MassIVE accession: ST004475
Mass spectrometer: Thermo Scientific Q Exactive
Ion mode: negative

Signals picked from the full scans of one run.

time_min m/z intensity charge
1.42 96.970 2.3e6 -
1.42 135.895 2.0e6 -
1.42 447.044 6.2e5 -
1.42 449.041 3.8e5 -
1.43 134.895 1.6e7 -
1.43 136.892 5.2e6 -
1.43 164.836 1.5e6 -
1.43 137.892 7.0e5 -
1.44 160.842 5.5e6 1
1.44 164.839 1.2e6 -
1.44 98.967 8.8e5 -
1.44 132.900 8.0e5 -
1.44 164.838 4.0e5 -
1.44 158.847 3.5e5 -
1.45 166.835 4.3e5 -
1.46 118.970 6.3e5 -
1.46 166.836 3.5e5 -
1.47 128.999 3.6e5 -
1.48 140.963 4.8e5 -
1.48 192.959 4.5e5 -
1.49 116.973 1.7e6 -
1.52 141.070 3.3e5 -
1.56 248.023 2.3e6 -
1.82 255.822 4.8e5 -
1.82 257.819 4.7e5 -
1.86 86.000 2.8e6 -
1.87 182.989 8.4e5 -
1.87 186.104 3.4e5 1
1.90 160.936 5.6e5 -
1.91 325.184 4.2e5 1
1.92 283.264 4.1e6 1
1.92 311.169 6.2e5 1
1.92 299.202 5.4e5 1
1.92 281.249 5.3e5 -
1.92 140.994 3.9e5 -
1.92 297.153 3.3e5 -
1.93 293.176 5.8e6 1
1.93 255.233 5.0e6 1
1.93 332.059 1.8e6 1
1.93 241.012 7.4e5 -
1.93 297.244 6.4e5 1
1.93 242.176 5.3e5 -
1.93 202.091 5.2e5 1
1.93 221.155 4.6e5 -
1.93 213.150 4.6e5 -
1.93 356.104 4.5e5 -
1.93 331.150 4.5e5 -
1.93 271.228 4.4e5 -
1.93 259.119 4.4e5 -
1.93 180.034 4.4e5 -
1.93 269.212 3.9e5 -
1.93 95.025 3.9e5 -
1.93 199.170 3.8e5 1
1.93 602.346 3.8e5 1
1.93 123.057 3.8e5 -
1.93 265.075 3.7e5 -
1.93 840.575 3.3e5 1
1.93 241.073 3.3e5 -
1.94 83.025 6.4e6 1
1.94 248.998 4.0e6 1
1.94 514.284 1.1e6 1
1.94 96.970 8.5e5 -
1.94 554.346 7.0e5 1
1.94 582.378 4.7e5 1
1.94 167.837 4.2e5 -
1.94 530.302 3.9e5 1
1.94 98.967 3.4e5 -
1.94 347.153 3.3e5 -
1.95 134.895 4.5e6 -
1.95 136.892 1.4e6 -
1.95 135.895 5.2e5 -
1.95 80.917 3.9e5 -
1.95 78.919 3.9e5 -
1.96 132.868 8.6e5 -
1.98 162.842 4.4e5 -
1.98 164.839 4.0e5 -
2.04 141.017 1.3e7 1
2.04 217.003 6.6e5 -
2.08 155.911 5.8e5 1
2.08 182.930 5.1e5 1
2.09 123.902 7.0e5 -
2.13 174.964 4.3e5 1
2.47 140.976 1.2e6 -
2.47 142.973 1.2e6 -
2.47 70.946 1.1e6 -
2.47 195.976 1.0e6 -
2.47 72.943 9.9e5 -
2.47 87.973 4.4e5 -
2.47 144.970 4.0e5 -
2.49 193.979 7.5e5 -
2.49 197.973 4.9e5 -
2.49 89.970 3.4e5 -
2.50 92.928 1.9e6 -
2.54 94.925 1.3e6 -
2.56 100.023 5.8e5 1
2.56 144.012 5.4e5 1
2.57 116.973 1.3e6 1
2.58 124.991 7.9e5 -
2.58 198.954 3.8e5 -
2.60 164.839 3.6e5 -
2.61 155.911 1.2e6 1
2.62 182.930 3.2e6 1
2.62 160.842 2.9e6 1
2.62 142.999 2.8e6 1
2.62 226.996 2.0e6 1
2.62 96.970 1.3e6 -
2.62 132.013 1.0e6 1
2.62 135.895 7.6e5 1
2.62 168.067 5.3e5 -
2.62 98.967 4.6e5 -
2.63 134.895 6.6e6 -
2.63 209.949 2.6e6 1
2.63 136.892 2.0e6 -
2.63 208.986 1.9e6 1
2.63 164.836 8.3e5 1
2.63 155.866 7.7e5 -
2.63 226.012 5.6e5 1
2.63 254.080 5.5e5 1
2.63 173.009 4.5e5 1
2.63 189.040 3.5e5 1
2.64 153.869 1.3e6 -
2.64 193.815 4.0e5 -
2.65 195.811 7.0e6 -
2.66 197.808 8.5e6 1
2.66 83.025 4.3e6 1
2.66 201.802 9.1e5 -
2.71 142.020 1.1e6 -
2.73 119.947 3.5e5 -
2.81 201.025 4.9e5 1
2.81 126.905 3.9e5 -
2.85 132.868 1.6e6 -
2.85 134.865 1.1e6 -
2.85 103.040 1.0e6 1
2.85 156.991 6.2e5 -
2.86 89.024 4.2e6 1
2.86 136.863 4.5e5 -
2.88 104.021 4.5e5 -
2.89 217.003 1.1e6 -
2.90 105.017 8.7e5 -
2.90 223.020 3.9e5 -
2.94 189.040 4.2e5 -
2.97 164.072 1.4e7 1
2.97 218.103 8.9e6 1
2.97 203.083 2.3e6 1
2.97 281.099 9.7e5 1
2.97 147.045 5.2e5 1
2.97 246.075 4.3e5 1
2.99 254.982 2.5e6 1
3.00 119.035 7.2e5 1
3.04 146.966 1.3e6 -
3.10 160.061 5.2e5 -
3.11 112.986 1.3e6 1
3.12 130.051 5.7e5 1
3.14 79.957 4.6e5 -
3.16 237.091 1.4e7 1
3.16 128.035 2.7e6 1
3.16 146.046 4.7e5 -
3.17 124.007 2.4e7 1
3.17 187.072 8.9e5 1
3.17 187.097 6.2e5 1
3.17 216.099 5.1e5 1
3.17 231.099 4.5e5 1
3.17 362.106 3.9e5 1
3.17 305.045 3.4e5 1
3.18 79.957 4.9e5 -
3.18 271.004 3.7e5 -
3.19 165.019 3.1e6 1
3.19 115.004 1.0e6 1
3.19 159.030 6.8e5 1
3.19 130.040 5.1e5 -
3.20 119.976 1.1e6 -
3.21 85.029 3.7e5 -
3.22 129.020 1.1e6 1
3.22 94.981 9.3e5 -
3.22 130.135 5.6e5 -
3.22 134.895 3.7e5 -
3.23 224.023 3.8e6 -
3.23 152.986 9.9e5 1
3.24 159.066 4.8e5 -
3.26 130.087 4.4e7 1
3.26 205.072 3.8e5 -
3.30 101.024 1.5e6 -
3.30 130.040 5.5e5 -
3.30 130.136 4.5e5 -
3.31 126.905 7.1e5 -
3.31 130.135 5.7e5 -
3.34 130.040 5.6e5 1
3.35 145.014 6.1e6 1
3.36 255.233 1.5e6 1
3.36 311.169 4.8e5 1
3.37 283.264 8.5e5 -
3.37 212.090 5.4e5 1
3.37 130.040 5.2e5 -
3.37 157.123 3.7e5 -
3.38 155.002 2.3e6 -
3.38 325.184 3.4e5 -
3.39 130.135 5.4e5 1
3.45 73.029 5.5e5 -
3.47 130.040 4.6e5 1
3.48 148.044 1.7e6 1
3.49 130.040 4.9e5 1
3.51 130.135 4.9e5 -
3.51 128.072 3.9e5 1
3.54 130.040 4.8e5 -
3.58 130.040 4.3e5 -
3.61 130.040 3.8e5 -
3.65 130.135 3.4e5 -
3.80 124.051 3.6e5 -
3.81 79.957 7.4e5 -
3.84 206.010 4.4e5 -
3.86 249.022 6.5e5 1
3.86 125.007 3.6e5 -
3.87 124.007 4.4e7 1
3.87 79.957 1.1e6 -
3.87 125.011 9.7e5 -
3.88 180.067 3.2e6 1
3.90 271.004 9.0e5 1
3.91 122.976 4.7e5 -
3.91 176.093 3.5e5 -
3.94 123.964 3.4e5 -
3.95 167.010 3.6e5 -
3.98 124.052 3.7e5 -
4.16 182.988 7.1e5 -
4.22 160.935 3.7e5 -
4.29 225.015 6.8e5 -
4.35 104.021 6.0e5 -
4.36 105.017 1.2e6 -
4.38 116.112 3.9e5 -
4.39 79.957 7.6e5 -
4.39 124.052 4.6e5 -
4.40 119.017 7.5e5 1
4.40 87.009 5.5e5 -
4.41 117.075 1.7e6 1
4.42 116.072 2.9e7 1
4.42 145.051 5.0e5 -
4.42 123.963 4.4e5 -
4.42 179.038 4.3e5 -
4.42 121.031 4.1e5 -
4.44 119.976 3.4e6 1
4.44 123.964 3.8e5 -
4.44 134.866 3.7e5 -
4.47 208.985 4.5e5 -
4.47 125.899 4.4e5 -
4.47 124.052 3.4e5 -
4.50 146.908 3.8e5 -
4.56 126.905 4.5e5 -
4.64 79.957 3.5e5 -
4.68 146.966 1.7e6 -
4.71 126.905 4.1e5 -
4.74 237.091 5.9e5 -
4.86 126.905 3.8e5 -
4.89 126.905 3.9e5 -
4.98 126.905 4.1e5 -
5.05 126.905 4.8e5 -
5.09 126.905 6.0e5 -
5.11 180.924 5.4e5 -
5.12 126.905 6.0e5 -
5.14 116.929 4.6e5 -
5.14 136.052 3.6e5 -
5.15 74.024 1.5e6 -
5.15 167.066 1.0e6 -
5.15 136.863 6.2e5 -
5.15 184.073 3.8e5 -
5.16 248.072 6.7e6 -
5.16 379.145 3.8e6 -
5.16 92.034 2.3e6 -
5.16 118.041 1.5e6 -
5.16 123.049 9.9e5 -
5.16 378.149 9.8e5 -
5.16 105.038 8.8e5 -
5.16 149.055 7.4e5 -
5.16 371.160 3.4e5 -
5.17 185.076 9.1e6 1
5.17 141.071 3.7e5 -
5.18 221.053 3.3e6 -
5.18 245.097 3.2e6 1
5.18 132.868 2.4e6 -
5.18 117.019 9.7e5 -
5.19 123.902 4.2e6 1
5.19 223.050 1.1e6 -
5.20 127.897 6.1e5 -
5.24 140.963 3.9e5 -
5.27 86.000 1.7e6 1
5.28 105.990 1.8e6 -
5.35 141.071 4.0e5 -
5.40 223.020 6.2e5 1
5.40 140.964 3.6e5 -
5.41 201.025 1.1e6 -
5.47 142.020 1.4e6 -
5.48 155.874 5.1e5 -
5.48 99.926 3.7e5 -
5.49 134.865 2.1e6 -
5.49 140.963 4.1e5 -
5.53 281.108 2.8e6 1
5.53 126.905 8.2e5 -
5.53 251.097 3.9e5 -
5.54 263.097 1.2e7 1
5.54 147.068 2.7e6 1
5.54 233.086 1.3e6 1
5.54 147.947 1.1e6 -
5.54 149.945 4.9e5 -
5.54 157.054 2.2e6 -
5.57 156.991 3.4e8 1
5.57 142.975 1.8e6 -
5.57 143.970 6.7e5 -
5.57 132.946 4.9e5 -
5.58 352.945 2.0e7 1
5.58 254.968 1.6e7 1
5.58 450.922 7.5e6 1
5.58 548.898 2.3e6 1
5.58 310.934 6.1e5 1
5.59 646.876 7.3e5 1
5.60 89.024 6.4e5 -
5.60 408.911 5.9e5 1
5.60 532.924 5.4e5 -
5.61 157.054 3.7e6 1
5.61 336.971 2.5e6 1
5.61 434.948 1.4e6 1
5.62 156.927 3.9e6 1
5.64 238.994 1.9e6 1
5.64 147.068 3.9e5 -
5.65 140.964 3.4e5 -
5.66 156.928 2.2e6 -
5.66 116.072 5.4e5 1
5.67 155.072 3.7e5 1
5.67 113.061 3.6e5 -
5.68 157.053 1.3e6 -
5.68 147.947 1.2e6 1
5.68 103.957 3.4e5 -
5.69 108.013 3.5e5 -
5.71 126.905 9.3e5 -
5.72 217.003 2.5e6 -
5.73 146.908 3.6e5 -
5.74 105.989 1.7e6 -
5.74 162.940 3.4e5 -
5.75 118.051 3.8e6 1
5.75 123.902 2.7e6 1
5.75 83.025 2.4e6 1
5.75 86.000 1.5e6 -
5.75 132.868 1.3e6 -
5.75 89.024 1.2e6 -
5.75 134.865 6.8e5 -
5.75 112.986 6.2e5 -
5.75 180.923 4.2e5 -
5.75 127.897 3.8e5 -
5.75 136.863 3.4e5 -
5.76 105.017 6.1e5 -
5.77 146.966 1.2e6 -
5.77 129.056 5.6e5 -
5.78 140.963 3.8e6 1
5.78 119.017 1.7e6 -
5.78 179.038 1.1e6 -
5.79 320.997 3.2e6 1
5.79 403.000 2.3e6 1
5.79 143.991 2.1e6 -
5.79 485.003 1.7e6 -
5.79 116.973 7.1e5 -
5.79 649.009 7.0e5 1
5.79 345.015 2.4e6 -
5.79 567.006 9.9e5 1
5.79 99.006 6.5e5 -
5.79 731.012 3.6e5 -
5.80 656.996 9.1e5 1
5.80 738.999 8.7e5 -
5.80 410.987 7.2e5 -
5.80 140.998 6.3e5 -
5.80 222.911 5.9e5 -
5.80 142.074 5.1e5 -
5.80 141.036 4.2e5 -
5.81 140.963 2.9e6 -
5.81 304.849 6.7e5 -
5.81 686.017 6.3e5 -
5.81 645.015 5.1e5 2
5.81 850.023 4.7e5 -
5.81 386.778 4.3e5 -
5.81 932.025 4.3e5 1
5.81 118.970 3.5e5 -
5.82 291.007 1.2e6 1
5.82 143.023 7.0e5 -
5.82 891.024 4.0e5 1
5.83 223.020 1.7e8 -
5.83 141.071 1.1e7 -
5.83 225.024 2.2e6 -
5.83 305.194 1.8e6 1
5.83 797.543 1.0e6 -
5.83 116.973 1.0e6 -
5.83 537.016 3.6e5 -
5.84 127.001 3.5e6 1
5.84 674.036 7.6e5 2
5.84 839.045 4.8e5 -
5.84 390.034 4.0e5 -
5.85 387.026 1.7e8 1
5.85 469.029 1.0e8 1
5.85 551.032 6.3e7 1
5.85 633.035 3.6e7 1
5.85 715.038 2.7e7 1
5.85 797.041 1.2e7 1
5.85 920.045 1.4e6 1
5.85 387.271 1.2e6 1
5.85 373.010 8.2e5 -
